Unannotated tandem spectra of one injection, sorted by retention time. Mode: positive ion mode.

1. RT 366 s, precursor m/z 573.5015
strong (>30%): 573.4992
weak (<5%): 184.0666 342.0615 371.2296 380.3261 413.0802 435.7713 437.3443 446.3038 510.9536 511.2719 526.9661 529.9527 531.2532 537.3049 567.3044 570.5754

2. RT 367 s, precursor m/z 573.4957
strong (>30%): 573.4969
medium (5-30%): 570.4476
weak (<5%): 117.0570 165.0809 184.8895 219.0982 299.3027 310.3228 323.2490 368.6990 403.1539 442.1574 531.2773 532.2634 551.7537 571.2593 571.9787

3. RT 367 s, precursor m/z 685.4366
strong (>30%): 685.4341
medium (5-30%): 184.0710 236.2361 244.0139 339.2928 355.0688 378.3761 496.2703 540.1810 553.4903 584.0497 628.4396 633.6012 664.4874 683.3196 683.6374
weak (<5%): 502.3205 559.5297 591.5663 609.4124 641.3962 666.6869 683.4037

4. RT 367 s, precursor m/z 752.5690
strong (>30%): 184.0729
medium (5-30%): 359.2579 361.2757 362.2794 387.2922 388.2905 390.2778 609.5192 611.5486 750.5461
weak (<5%): 104.1059 119.0835 185.0776 269.2278 364.2724 392.2885 610.5264 612.5458 709.3862 752.5637

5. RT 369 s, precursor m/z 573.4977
strong (>30%): 573.4978
medium (5-30%): 165.1147 205.0902 209.0846 268.2092 281.1289 289.7906 383.3344 448.0385 475.3790 478.3317 503.3398 513.4575 529.9680 549.0012 556.5164 570.4656 570.6039 571.2170 571.2993 571.4528
weak (<5%): 349.2867 468.8164 498.3164 570.9271

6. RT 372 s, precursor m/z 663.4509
strong (>30%): 495.2635 496.2631 551.3207 661.5404 663.4598
medium (5-30%): 123.0431 124.0873 126.1218 144.0655 183.8542 184.0714 278.2803 309.3335 312.2969 327.0743 385.1409 385.7572 439.2031 440.2086 479.2202 481.2113 509.1367 527.3038 537.5031 553.3314 566.5606 607.3778 607.4220 620.4927 622.0383 645.5894 645.6222 648.6251 660.2834 661.3522 661.4990

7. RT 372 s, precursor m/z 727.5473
strong (>30%): 184.0729 685.4352 725.5569
medium (5-30%): 337.2733 361.2681 542.4903 543.4921 585.5214 666.4817 667.4751 686.4374 687.4391
weak (<5%): 146.9830 185.0762 338.2719 339.2902 392.2954 583.5126 586.5341 589.5206

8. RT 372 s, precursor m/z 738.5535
strong (>30%): 184.0727
medium (5-30%): 159.1163 184.0414 185.0740 200.0927 254.1385 263.2338 293.2897 301.1623 321.2866 356.2346 361.2765 378.2760 542.4948 597.4854 597.5175 599.5001 601.5164 671.0605 734.5811 735.5240 735.5696 736.5715
weak (<5%): 126.0057 129.0646 203.1842 227.1798 269.3036 362.2693 563.4305 569.2628 602.5306 603.5981 725.5492 725.5922 736.5214

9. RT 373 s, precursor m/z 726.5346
strong (>30%): 184.0724 685.4349 686.4393
medium (5-30%): 337.2716 361.2715 390.2767 542.4927 543.4930 585.5275 666.4846 667.4941 687.4478 724.5320
weak (<5%): 266.2873 279.2620 338.2816 364.2596 484.2853 586.5369 587.5414 589.5058 663.4485 664.4564 668.4917 669.4998 688.4370 723.5099

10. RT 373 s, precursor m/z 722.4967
strong (>30%): 685.4371
medium (5-30%): 146.9821 184.0730 337.2760 361.2788 364.2575 542.4893 543.4833 551.3246 552.3318 585.5281 663.4478 666.4816 667.4907 686.4383 719.5895
weak (<5%): 124.9976 133.1013 151.1489 183.2095 203.1769 218.0105 240.2665 280.2687 288.2392 303.3062 365.2585 390.2486 495.2644 520.5027 586.5370 607.4002 608.4011 679.4648 691.0157 720.5782

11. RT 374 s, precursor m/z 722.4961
strong (>30%): 685.4355
medium (5-30%): 337.2766 542.4837 585.5273 608.4006 663.4505 664.4579 666.4830 667.4845 686.4383
weak (<5%): 146.9813 184.0738 279.2711 361.2589 362.2816 364.2511 365.2656 390.2748 438.3018 439.2056 495.2789 496.2689 543.4775 551.3408 607.3765 607.4225 609.3979 679.4644 685.3660 719.5523 720.5668

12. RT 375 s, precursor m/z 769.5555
strong (>30%): 184.0727 627.5350
medium (5-30%): 185.0744 628.5385 629.5463 766.5704 767.5327
weak (<5%): 146.9806 164.0049 330.2824 341.3173 342.3069 561.5107 708.4951 726.9962 748.4717 767.3876

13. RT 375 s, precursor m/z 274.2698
strong (>30%): 255.2579 256.2708 272.2590

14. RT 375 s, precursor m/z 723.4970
strong (>30%): 685.4362 686.4415
medium (5-30%): 337.2745 542.4880 585.5256 666.4818
weak (<5%): 361.2721 543.4929 551.3292 607.3956 663.4525 664.4644 667.4870 687.4379

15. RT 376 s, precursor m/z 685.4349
strong (>30%): 685.4360

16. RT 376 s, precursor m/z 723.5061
strong (>30%): 685.4354 686.4370
medium (5-30%): 542.4860 663.4518 666.4850 687.4426
weak (<5%): 184.0724 337.2715 361.2742 495.2632 543.4846 551.3271 585.5292 607.3911 664.4507 667.4951

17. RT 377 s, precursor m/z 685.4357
strong (>30%): 685.4357
weak (<5%): 665.4777

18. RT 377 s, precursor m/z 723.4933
strong (>30%): 685.4353 686.4372
medium (5-30%): 337.2731 663.4503 664.4550 687.4416
weak (<5%): 184.0745 495.2683 542.4957 543.4987 607.3918 608.3954 666.4807

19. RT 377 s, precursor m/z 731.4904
strong (>30%): 184.0726
medium (5-30%): 185.0751 686.4289 687.4426 688.4516 729.5916
weak (<5%): 337.2790 338.2803 589.5488

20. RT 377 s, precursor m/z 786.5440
strong (>30%): 184.0728
medium (5-30%): 185.0761 782.5695 783.5726 784.5811
weak (<5%): 124.0867

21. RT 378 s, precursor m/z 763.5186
strong (>30%): 184.0731 760.5853
medium (5-30%): 101.0700 185.0753 761.5898
weak (<5%): 627.5317

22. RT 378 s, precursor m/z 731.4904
strong (>30%): 184.0731 687.4449
medium (5-30%): 686.4376 688.4501 729.5854
weak (<5%): 185.0754 337.2721 338.2744 589.5280 590.5267 685.4395 729.4348

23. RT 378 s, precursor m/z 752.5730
strong (>30%): 184.0723
medium (5-30%): 87.0535 185.0731 359.2570 361.2732 364.2580 387.2898 609.5292 611.5366 612.5413 750.5463 752.5620
weak (<5%): 79.0547 81.0705 85.0998 269.2262 360.2619 362.2802 388.2894 391.2803 392.2903 568.5114 610.5251 692.5004 693.4957 706.4913 709.4884 748.5672 749.5391

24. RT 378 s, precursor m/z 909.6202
strong (>30%): 247.1675
medium (5-30%): 124.0869 125.0866 248.1710 305.9809 478.3278 522.1226 623.5164 723.4945 782.5679 906.5076 907.4767
weak (<5%): 90.9747 140.0690 146.9778 181.0494 246.2447 282.9824 284.0190 295.8523 304.9366 506.3479 527.2953 550.3328 566.2028 609.0746 631.2174 639.4702 646.2274 675.4541 686.4310 806.5715 838.5112 854.5353 865.3055 905.4763

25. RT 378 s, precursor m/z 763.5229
strong (>30%): 184.0727 760.5854 761.5892
medium (5-30%): 101.0704 185.0776

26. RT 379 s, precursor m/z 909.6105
strong (>30%): 124.0868 247.1673
medium (5-30%): 86.0968 246.2409 247.1189 248.1681 249.1740 305.9801 542.2264 551.3325 686.4609 720.4538 723.5077 746.5378 771.4885 782.5744 855.5788 865.3092 866.2990 886.2987 905.4832 906.4608 906.8603
weak (<5%): 245.0972 248.0965 283.0805 306.9799 506.3583 526.3353 534.3654 667.5023 772.5032 778.5384 810.6572 874.5538 907.4974

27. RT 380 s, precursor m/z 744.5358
strong (>30%): 184.0717
medium (5-30%): 83.0614 185.0732 601.5222 742.5801
weak (<5%): 176.1583 361.2626 369.7901 387.2965 393.2449 539.3189 602.5237 605.5721 606.5436 607.3862 685.4442 686.4521 705.4883 741.5413

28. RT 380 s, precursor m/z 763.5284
strong (>30%): 184.0730 760.5850
medium (5-30%): 101.0699 185.0762 761.5894
weak (<5%): 627.5365

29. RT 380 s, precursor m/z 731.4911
strong (>30%): 184.0719
medium (5-30%): 185.0770 686.4371 687.4460 688.4443 729.5922
weak (<5%): 391.2792 589.5172 685.4285 685.4618 728.5621

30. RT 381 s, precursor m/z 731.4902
strong (>30%): 184.0730
medium (5-30%): 185.0762 686.4365 687.4421 729.5916
weak (<5%): 589.5205 688.4553

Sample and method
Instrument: maXis
Study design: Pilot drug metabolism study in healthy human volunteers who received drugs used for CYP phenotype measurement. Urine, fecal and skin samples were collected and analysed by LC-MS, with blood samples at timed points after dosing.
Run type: blank
Project: DrugMetabolism
Keywords: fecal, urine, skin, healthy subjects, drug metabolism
